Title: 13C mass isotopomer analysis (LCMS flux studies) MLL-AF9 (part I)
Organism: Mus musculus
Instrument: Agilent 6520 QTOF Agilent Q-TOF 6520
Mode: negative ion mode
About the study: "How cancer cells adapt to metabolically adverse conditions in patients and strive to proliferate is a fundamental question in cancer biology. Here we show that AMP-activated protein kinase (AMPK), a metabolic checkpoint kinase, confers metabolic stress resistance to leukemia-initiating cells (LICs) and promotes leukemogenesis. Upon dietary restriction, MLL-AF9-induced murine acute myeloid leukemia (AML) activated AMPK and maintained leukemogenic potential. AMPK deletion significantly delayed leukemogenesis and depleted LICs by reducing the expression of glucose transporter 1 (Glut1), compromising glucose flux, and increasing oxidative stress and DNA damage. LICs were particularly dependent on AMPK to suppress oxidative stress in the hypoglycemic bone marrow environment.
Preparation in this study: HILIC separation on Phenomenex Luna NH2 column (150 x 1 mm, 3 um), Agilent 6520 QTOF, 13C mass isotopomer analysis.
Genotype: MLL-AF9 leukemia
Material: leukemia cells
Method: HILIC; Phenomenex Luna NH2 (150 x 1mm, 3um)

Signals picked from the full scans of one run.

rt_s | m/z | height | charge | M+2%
1625 | 388.130 | 2.2e3 | - | -
1625 | 397.012 | 1.3e3 | - | -
1625 | 426.055 | 1.2e3 | - | -
1625 | 329.921 | 1.2e3 | - | -
1626 | 463.032 | 3.1e3 | 1 | -
1626 | 331.104 | 2.4e3 | - | -
1626 | 420.083 | 1.7e3 | - | -
1626 | 307.192 | 1.6e3 | - | -
1626 | 497.282 | 1.6e3 | - | -
1626 | 477.061 | 1.4e3 | - | -
1627 | 419.080 | 3.3e3 | - | -
1627 | 269.247 | 2.8e3 | - | -
1628 | 361.119 | 1.7e3 | - | -
1628 | 431.175 | 1.3e3 | - | -
1628 | 389.126 | 1.3e3 | - | -
1629 | 271.155 | 3.2e3 | - | -
1629 | 314.904 | 1.6e3 | - | -
1629 | 422.107 | 1.3e3 | - | -
1631 | 587.107 | 2.6e3 | - | -
1632 | 513.067 | 2.5e3 | 1 | 69
1632 | 141.016 | 1.4e3 | - | -
1633 | 671.460 | 2.5e3 | - | -
1633 | 423.090 | 1.5e3 | - | -
1633 | 559.175 | 1.4e3 | - | -
1633 | 468.234 | 1.3e3 | - | -
1633 | 313.090 | 1.2e3 | - | -
1634 | 461.043 | 1.8e3 | - | -
1634 | 488.271 | 1.6e3 | - | -
1634 | 598.096 | 1.3e3 | - | -
1635 | 347.089 | 5.8e3 | 1 | 46
1635 | 387.061 | 4.5e3 | 1 | -
1635 | 483.134 | 3.6e3 | 1 | -
1636 | 517.267 | 2.1e3 | - | -
1637 | 399.058 | 4.4e3 | - | -
1637 | 345.086 | 2.9e3 | - | -
1637 | 649.208 | 2.4e3 | - | -
1637 | 482.251 | 2.1e3 | 2 | -
1637 | 967.011 | 1.8e3 | 2 | -
1637 | 945.002 | 1.4e3 | - | -
1638 | 289.062 | 2.1e3 | - | -
1638 | 471.107 | 1.2e3 | - | -
1639 | 503.094 | 3.3e3 | 1 | -
1639 | 931.491 | 1.9e3 | 2 | -
1639 | 537.040 | 1.7e3 | - | -
1639 | 456.233 | 1.5e3 | - | -
1639 | 471.099 | 1.3e3 | - | -
1640 | 966.515 | 2.7e3 | 1 | -
1640 | 978.515 | 1.3e3 | 2 | -
1641 | 343.085 | 3.1e3 | 1 | -
1641 | 211.081 | 1.6e3 | - | -
1642 | 941.515 | 2.2e3 | - | -
1642 | 944.508 | 2.0e3 | 1 | -
1642 | 493.102 | 1.9e3 | - | -
1642 | 502.259 | 1.3e3 | - | -
1643 | 525.131 | 3.6e3 | 1 | 28
1643 | 965.512 | 3.2e3 | - | -
1643 | 541.146 | 2.4e3 | - | -
1643 | 889.487 | 2.3e3 | - | -
1643 | 598.110 | 1.6e3 | - | -
1643 | 663.342 | 1.5e3 | - | -
1645 | 897.283 | 3.2e3 | 1 | 45
1645 | 957.250 | 2.2e3 | 1 | 60
1645 | 458.232 | 1.8e3 | - | -
1645 | 483.255 | 1.4e3 | - | -
1646 | 1140.075 | 5.0e3 | 2 | -
1646 | 569.095 | 2.2e3 | - | -
1646 | 600.100 | 1.5e3 | 1 | -
1646 | 457.069 | 1.3e3 | - | -
1647 | 793.311 | 2.0e3 | - | -
1647 | 966.007 | 1.9e3 | - | -
1648 | 451.159 | 5.9e3 | 1 | 22
1648 | 819.305 | 4.2e3 | 1 | -
1648 | 345.075 | 3.1e3 | 1 | -
1649 | 1141.583 | 2.8e3 | 1 | -
1650 | 915.500 | 4.9e3 | - | -
1650 | 1142.085 | 1.6e3 | - | -
1652 | 457.746 | 2.5e3 | - | -
1652 | 609.055 | 2.3e3 | - | -
1653 | 784.512 | 2.3e3 | - | -
1653 | 471.257 | 2.0e3 | - | -
1653 | 473.077 | 1.7e3 | - | -
1653 | 415.175 | 1.3e3 | - | -
1654 | 916.504 | 2.6e3 | 1 | -
1654 | 257.924 | 2.4e3 | - | -
1654 | 524.111 | 1.9e3 | - | -
1654 | 770.535 | 1.6e3 | - | -
1654 | 162.838 | 1.5e3 | - | -
1654 | 943.527 | 1.5e3 | - | -
1654 | 661.372 | 1.3e3 | - | -
1655 | 457.244 | 4.7e3 | - | -
1655 | 772.517 | 3.5e3 | 1 | 22
1655 | 613.162 | 1.8e3 | - | -
1656 | 617.120 | 4.3e3 | 1 | -
1656 | 607.055 | 3.9e3 | 1 | -
1656 | 621.117 | 2.6e3 | 1 | -
1656 | 423.094 | 2.1e3 | - | -
1656 | 623.102 | 2.1e3 | 1 | -
1656 | 601.119 | 1.6e3 | - | -
1656 | 347.088 | 1.5e3 | - | -
1656 | 389.123 | 1.5e3 | - | -
1656 | 503.273 | 1.4e3 | - | -
1656 | 421.102 | 1.3e3 | - | -
1656 | 273.155 | 1.3e3 | - | -
1656 | 405.034 | 1.3e3 | - | -
1657 | 599.109 | 5.4e3 | 1 | -
1657 | 419.084 | 4.9e3 | 1 | -
1657 | 289.059 | 2.4e3 | 1 | -
1657 | 525.120 | 1.9e3 | - | -
1657 | 671.129 | 1.9e3 | - | -
1657 | 473.086 | 1.5e3 | - | -
1657 | 260.919 | 1.5e3 | - | -
1657 | 276.930 | 1.3e3 | - | -
1657 | 838.537 | 1.3e3 | - | -
1658 | 734.496 | 6.0e3 | 1 | 17
1658 | 713.062 | 3.6e3 | 1 | -
1658 | 312.907 | 2.0e3 | - | -
1658 | 820.562 | 1.6e3 | - | -
1658 | 388.130 | 1.5e3 | - | -
1659 | 646.452 | 5.3e3 | - | -
1659 | 271.156 | 3.3e3 | - | -
1659 | 689.493 | 2.9e3 | - | -
1659 | 619.128 | 2.7e3 | - | -
1659 | 259.920 | 2.2e3 | - | -
1659 | 274.051 | 2.0e3 | - | -
1659 | 697.429 | 1.5e3 | - | -
1660 | 695.462 | 2.4e3 | - | -
1660 | 673.121 | 1.7e3 | - | -
1660 | 329.090 | 1.5e3 | - | -
1660 | 261.058 | 1.4e3 | - | -
1660 | 389.119 | 1.3e3 | - | -
1661 | 423.089 | 2.0e3 | - | -
1661 | 597.100 | 1.7e3 | - | -
1661 | 461.030 | 1.4e3 | - | -
1661 | 331.100 | 1.4e3 | - | -
1661 | 332.916 | 1.4e3 | - | -
1661 | 942.517 | 1.3e3 | - | -
1661 | 727.444 | 1.3e3 | - | -
1661 | 261.054 | 1.3e3 | - | -
1662 | 739.510 | 4.8e3 | - | -
1662 | 248.043 | 1.2e3 | - | -
1663 | 134.893 | 3.8e3 | - | -
1663 | 966.000 | 1.8e3 | - | -
1663 | 545.115 | 1.5e3 | - | -
1663 | 731.097 | 1.4e3 | - | -
1664 | 688.491 | 5.5e3 | - | -
1664 | 293.175 | 2.9e3 | - | -
1664 | 543.122 | 2.2e3 | - | -
1664 | 724.494 | 2.1e3 | - | -
1664 | 562.255 | 1.8e3 | - | -
1664 | 472.249 | 1.5e3 | - | -
1664 | 483.144 | 1.4e3 | - | -
1665 | 463.277 | 1.6e3 | - | -
1665 | 525.111 | 1.5e3 | - | -
1665 | 136.890 | 1.5e3 | - | -
1665 | 529.291 | 1.2e3 | - | -
1666 | 752.462 | 2.1e3 | - | -
1666 | 400.053 | 2.0e3 | - | -
1666 | 330.081 | 1.5e3 | - | -
1666 | 620.130 | 1.2e3 | - | -
1667 | 613.159 | 4.7e3 | 1 | 37
1667 | 671.140 | 3.2e3 | - | -
1667 | 561.252 | 2.8e3 | - | -
1667 | 765.527 | 2.8e3 | - | -
1667 | 782.494 | 1.2e3 | - | -
1668 | 580.097 | 3.7e3 | - | -
1668 | 265.147 | 3.1e3 | - | -
1668 | 289.060 | 2.2e3 | - | -
1668 | 697.441 | 1.8e3 | - | -
1668 | 819.477 | 1.4e3 | - | -
1668 | 459.019 | 1.3e3 | - | -
1668 | 544.130 | 1.3e3 | - | -
1669 | 504.098 | 1.3e3 | - | -
1670 | 763.522 | 4.9e3 | - | -
1670 | 820.472 | 1.9e3 | - | -
1670 | 749.443 | 1.8e3 | 1 | -
1670 | 749.520 | 1.7e3 | 1 | -
1670 | 727.451 | 1.4e3 | - | -
1671 | 959.017 | 6.1e3 | 2 | -
1671 | 818.473 | 2.9e3 | - | -
1671 | 343.084 | 2.3e3 | - | -
1671 | 652.137 | 1.5e3 | - | -
1671 | 483.153 | 1.3e3 | - | -
1672 | 824.547 | 1.5e3 | - | -
1673 | 702.513 | 1.6e3 | - | -
1673 | 542.169 | 1.5e3 | - | -
1673 | 798.533 | 1.4e3 | - | -
1674 | 763.172 | 2.1e3 | 1 | 37
1674 | 392.288 | 2.1e3 | - | -
1675 | 946.012 | 1.9e3 | - | -
1675 | 585.110 | 1.4e3 | - | -
1675 | 458.238 | 1.4e3 | - | -
1676 | 791.169 | 2.2e3 | - | -
1676 | 673.126 | 1.9e3 | - | -
1676 | 602.222 | 1.5e3 | - | -
1677 | 889.567 | 2.3e3 | - | -
1677 | 437.266 | 2.2e3 | - | -
1677 | 400.050 | 1.9e3 | - | -
1677 | 531.084 | 1.7e3 | - | -
1677 | 778.550 | 1.4e3 | - | -
1678 | 311.167 | 5.3e3 | - | -
